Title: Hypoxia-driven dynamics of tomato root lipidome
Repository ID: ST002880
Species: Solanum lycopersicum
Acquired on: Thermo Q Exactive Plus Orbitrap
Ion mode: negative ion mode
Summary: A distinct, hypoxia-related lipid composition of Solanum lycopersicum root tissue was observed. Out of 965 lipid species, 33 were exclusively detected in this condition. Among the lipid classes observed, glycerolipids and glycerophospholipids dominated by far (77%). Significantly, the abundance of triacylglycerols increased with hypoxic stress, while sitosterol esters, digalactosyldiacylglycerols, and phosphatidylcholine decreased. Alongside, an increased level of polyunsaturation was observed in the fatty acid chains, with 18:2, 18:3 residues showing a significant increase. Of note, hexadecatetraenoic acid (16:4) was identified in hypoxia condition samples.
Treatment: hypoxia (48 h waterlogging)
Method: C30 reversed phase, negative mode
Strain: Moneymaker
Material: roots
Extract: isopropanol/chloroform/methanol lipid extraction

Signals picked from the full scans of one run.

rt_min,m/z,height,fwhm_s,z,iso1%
25.74,111.0074,5.7e4,58,-,-
25.77,113.0234,2.7e5,31,-,-
25.77,710.6677,1.7e5,6,-,-
25.77,180.8586,9.4e4,13,-,-
25.79,868.6799,8.7e4,8,-,-
25.79,177.8592,6.4e4,11,-,-
25.82,133.9224,2.9e5,65,-,-
25.82,643.1790,1.2e5,10,1,55
25.85,130.9278,1.2e5,78,-,-
25.85,333.8561,8.5e4,13,-,-
25.87,260.9164,1.6e5,53,-,-
25.87,314.7661,5.7e4,6,-,-
25.90,197.9626,4.2e5,8,-,-
25.90,551.1989,3.7e5,8,1,27
25.90,261.9143,2.4e5,88,-,-
25.90,170.8324,2.4e5,16,-,-
25.90,241.8564,2.0e5,10,-,-
25.90,163.8393,1.8e5,10,-,-
25.90,165.8364,1.8e5,10,-,-
25.90,280.8985,1.6e5,10,-,-
25.90,168.8353,1.5e5,15,-,-
25.90,154.9726,1.3e5,8,-,-
25.90,294.9504,1.2e5,13,-,-
25.90,190.8587,1.2e5,10,-,-
25.90,899.6984,1.2e5,8,1,55
25.90,319.8729,1.1e5,11,-,-
25.90,173.8682,1.1e5,8,-,-
25.90,195.0244,1.1e5,8,-,-
25.90,243.8534,1.1e5,8,-,-
25.90,172.8292,1.0e5,10,-,-
25.90,251.8854,9.3e4,13,-,-
25.90,246.8524,9.0e4,16,-,-
25.90,192.8558,8.7e4,8,-,-
25.90,129.8781,7.3e4,10,-,-
25.90,343.8526,6.6e4,16,-,-
25.90,293.0493,5.9e4,11,-,-
25.90,320.0600,5.8e4,10,-,-
25.90,264.9345,5.8e4,10,-,-
25.90,250.8472,5.7e4,8,-,-
25.90,262.9118,5.5e4,67,-,-
25.96,856.6799,7.2e4,6,-,-
25.98,887.6987,6.2e5,6,1,65
25.98,731.6354,4.3e5,8,1,61
25.98,112.9975,6.8e4,26,-,-
26.01,239.0595,4.6e5,6,-,-
26.01,313.0788,3.5e5,6,-,-
26.01,165.0399,2.9e5,6,-,-
26.01,112.9804,2.7e5,32,-,-
26.01,223.0281,1.9e5,6,-,-
26.01,639.5727,9.7e4,6,1,35
26.01,285.0655,7.2e4,8,-,-
26.09,437.2059,1.8e5,16,1,21
26.09,257.9085,5.9e4,28,-,-
26.17,112.9445,1.7e5,13,-,-
26.23,197.8073,6.3e4,62,-,-
26.25,145.0495,4.8e5,810,-,-
26.25,144.0655,3.6e5,6,-,-
26.25,112.9802,3.1e5,37,-,-
26.25,117.0180,2.9e5,70,-,-
26.25,112.9977,1.9e5,6,-,-
26.25,208.8483,1.8e5,23,-,-
26.25,201.1127,1.6e5,15,-,-
26.25,131.0702,1.6e5,302,-,-
26.25,882.6959,1.3e5,6,-,-
26.25,215.0094,1.2e5,16,-,-
26.25,336.8558,9.7e4,28,-,-
26.25,116.0340,9.7e4,42,-,-
26.25,323.2230,8.6e4,13,-,-
26.25,112.9724,7.4e4,21,-,-
26.25,177.8837,6.2e4,11,-,-
26.25,188.1002,5.9e4,55,-,-
26.25,176.8582,5.6e4,24,-,-
26.25,160.8875,5.5e4,18,-,-
26.28,212.8492,4.0e5,23,-,-
26.28,136.8905,3.1e5,18,-,-
26.28,206.8503,2.7e5,23,-,-
26.28,210.8485,2.4e5,23,-,-
26.28,209.8493,2.3e5,24,-,-
26.28,213.9102,2.0e5,16,-,-
26.28,214.8511,1.7e5,21,-,-
26.28,214.8459,1.4e5,19,-,-
26.28,135.8936,1.3e5,15,-,-
26.28,180.8586,1.3e5,23,-,-
26.28,211.8502,1.2e5,24,-,-
26.28,198.8804,1.2e5,6,-,-
26.28,174.8601,1.0e5,18,-,-
26.28,178.8582,9.6e4,23,-,-
26.28,724.6832,8.3e4,6,1,64
26.28,330.8571,7.4e4,16,-,-
26.31,913.7148,3.1e5,6,1,68
26.31,313.0789,2.9e5,6,-,-
26.31,239.0596,2.9e5,6,-,-
26.31,165.0400,2.2e5,6,-,-
26.31,240.0586,5.5e4,8,-,-
26.33,693.6194,1.8e5,8,1,54
26.36,887.6987,1.3e5,6,-,-
26.39,597.1890,1.9e5,55,1,36
26.39,118.9256,1.3e5,71,-,-
26.39,555.4981,6.2e4,28,-,-
26.39,127.0024,6.0e4,98,-,-
26.41,112.9452,1.8e5,10,-,-
26.41,527.4666,7.4e4,11,1,39
26.50,180.9723,5.5e5,8,-,-
26.50,163.8393,3.7e5,13,-,-
26.50,165.8364,3.5e5,11,-,-
26.50,241.8564,2.9e5,8,-,-
26.50,154.9727,2.8e5,8,-,-
26.50,195.0244,2.8e5,8,-,-
26.50,243.8535,2.2e5,8,-,-
26.50,183.8972,1.6e5,11,-,-
26.50,264.9346,1.5e5,8,-,-
26.50,173.8682,1.5e5,8,-,-
26.50,129.8781,1.5e5,8,-,-
26.50,190.8587,1.5e5,26,-,-
26.50,246.8524,1.5e5,10,-,-
26.50,167.8333,1.4e5,8,-,-
26.50,251.8854,1.2e5,13,-,-
26.50,293.0493,1.2e5,8,-,-
26.50,175.8653,1.0e5,10,-,-
26.50,250.8471,1.0e5,11,-,-
26.50,192.8560,8.9e4,16,-,-
26.50,144.0267,8.0e4,13,-,-
26.50,127.0364,7.7e4,8,-,-
26.50,329.9018,7.7e4,31,-,-
26.50,397.8892,7.2e4,11,-,-
26.50,139.9069,7.0e4,16,-,-
26.50,190.9278,5.5e4,94,-,-
26.52,313.0788,5.4e5,8,-,-
26.52,165.0399,5.3e5,6,-,-
26.52,216.8792,4.4e5,70,-,-
26.52,170.8324,4.4e5,13,-,-
26.52,221.8784,3.5e5,28,-,-
26.52,224.8799,3.5e5,49,-,-
26.52,218.8775,3.2e5,29,-,-
26.52,223.0280,3.0e5,8,-,-
26.52,168.8353,2.6e5,10,-,-
26.52,184.8890,2.2e5,57,-,-
26.52,172.8291,2.1e5,10,-,-
26.52,156.8938,1.7e5,31,-,-
26.52,189.8883,1.6e5,15,-,-
26.52,186.8873,1.6e5,45,-,-
26.52,192.8897,1.5e5,16,-,-
26.52,320.0599,1.3e5,10,-,-
26.52,164.8945,1.2e5,57,-,-
26.52,359.0841,1.2e5,6,-,-
26.52,314.0782,9.3e4,8,-,-
26.52,174.8282,8.7e4,11,-,-
26.52,131.8751,8.2e4,8,-,-
26.60,913.7143,2.9e5,6,-,-
26.60,113.0243,1.1e5,39,-,-
26.63,901.7140,1.4e5,6,-,-
26.66,643.1787,6.1e4,11,-,-
26.68,258.9008,7.0e4,26,-,-
26.74,239.0596,5.4e5,8,-,-
26.74,223.0281,2.1e5,8,-,-
26.74,112.9975,7.0e4,16,-,-
26.77,313.0788,3.4e5,7,-,-
26.77,165.0400,2.8e5,8,-,-
26.77,112.9806,2.6e5,49,-,-
26.77,112.9458,1.3e5,8,-,-
26.79,927.7300,2.1e5,10,1,51
26.82,695.6350,1.3e5,11,1,51
26.87,915.7306,2.7e5,8,1,62
26.90,112.9803,2.6e5,26,-,-
26.90,113.0232,2.4e5,23,-,-
26.93,209.8494,2.7e5,28,-,-
26.93,208.8483,2.0e5,28,-,-
26.93,214.8511,1.7e5,24,-,-
26.93,214.8460,1.3e5,26,-,-
26.93,180.8586,1.1e5,28,-,-
26.93,174.8601,9.3e4,26,-,-
26.93,178.8583,9.1e4,29,-,-
26.93,177.8592,8.5e4,26,-,-
26.93,227.9816,8.4e4,24,-,-
26.93,176.8582,7.3e4,26,-,-
26.93,180.8833,6.4e4,11,-,-
26.93,213.8466,5.8e4,19,-,-
27.01,928.7328,1.0e5,7,1,39
27.01,112.9976,7.6e4,34,-,-
27.04,799.6980,4.5e5,6,1,50
27.06,180.9723,4.9e5,13,-,-
27.06,170.8324,4.7e5,13,-,-
27.06,163.8394,3.8e5,11,-,-
27.06,165.8364,3.6e5,11,-,-
27.06,154.9727,3.4e5,13,-,-
27.06,195.0244,2.9e5,13,-,-
27.06,168.8354,2.7e5,16,-,-
27.06,241.8564,2.4e5,15,-,-
27.06,264.9346,1.7e5,10,-,-
27.06,293.0494,1.2e5,15,-,-
27.06,167.8333,1.0e5,11,-,-
27.06,173.8683,1.0e5,10,-,-
27.06,129.8781,9.6e4,11,-,-
27.06,144.0267,8.3e4,13,-,-
27.06,175.8654,6.6e4,11,-,-
27.06,127.0364,6.4e4,13,-,-
27.09,220.8771,5.5e5,18,-,-
27.09,190.8877,3.8e5,18,-,-
27.09,172.8292,2.4e5,15,-,-
27.12,239.0596,6.9e5,7,-,-
